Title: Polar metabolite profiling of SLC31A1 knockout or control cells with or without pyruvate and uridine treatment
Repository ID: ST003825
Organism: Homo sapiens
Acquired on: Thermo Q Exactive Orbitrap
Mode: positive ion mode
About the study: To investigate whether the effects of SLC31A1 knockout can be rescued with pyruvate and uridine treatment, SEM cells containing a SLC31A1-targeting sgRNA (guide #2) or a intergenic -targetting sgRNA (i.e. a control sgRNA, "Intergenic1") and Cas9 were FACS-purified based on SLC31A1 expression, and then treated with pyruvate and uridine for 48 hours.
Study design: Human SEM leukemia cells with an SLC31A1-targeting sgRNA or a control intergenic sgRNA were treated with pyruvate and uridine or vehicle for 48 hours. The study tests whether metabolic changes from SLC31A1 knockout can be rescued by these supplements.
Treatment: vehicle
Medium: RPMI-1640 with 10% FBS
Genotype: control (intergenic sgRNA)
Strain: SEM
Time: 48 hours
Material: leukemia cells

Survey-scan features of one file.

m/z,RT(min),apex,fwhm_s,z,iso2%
318.079,7.48,6.9e4,33,-,-
345.080,7.51,1.5e5,72,-,-
285.071,7.51,1.0e5,88,-,-
320.108,7.51,5.3e4,6,-,-
452.320,7.51,4.7e4,15,-,-
348.100,7.51,4.6e4,15,-,-
327.102,7.53,1.5e5,39,-,-
177.160,7.53,7.7e4,42,-,-
172.116,7.53,7.1e4,134,-,-
303.118,7.53,6.4e4,42,-,-
721.501,7.53,6.3e4,42,-,-
229.199,7.53,5.9e4,21,-,-
329.047,7.53,5.4e4,8,-,-
680.472,7.53,4.9e4,23,-,-
247.057,7.53,4.8e4,8,-,-
273.108,7.53,4.8e4,35,-,-
130.123,7.53,4.7e4,24,-,-
139.087,7.53,4.4e4,9,-,-
236.014,7.56,1.1e5,69,-,-
123.040,7.56,9.3e4,36,-,-
246.108,7.56,6.4e4,12,-,-
482.149,7.56,6.0e4,26,-,-
89.034,7.58,1.0e5,17,-,-
218.113,7.58,5.1e4,14,-,-
115.123,7.58,4.8e4,29,-,-
390.102,7.61,1.4e5,42,-,-
447.112,7.61,1.1e5,24,-,-
385.073,7.61,9.2e4,23,-,-
319.112,7.61,7.9e4,46,-,-
512.160,7.61,6.5e4,26,-,-
118.123,7.61,5.4e4,36,-,-
443.078,7.61,4.8e4,12,-,-
136.022,7.61,3.9e4,11,-,-
178.134,7.63,2.2e5,54,-,-
144.102,7.63,8.0e4,18,-,-
336.128,7.63,5.8e4,25,-,-
288.119,7.63,5.6e4,11,-,-
318.128,7.66,1.8e5,14,-,-
448.118,7.66,9.2e4,16,-,-
289.102,7.66,4.4e4,12,-,-
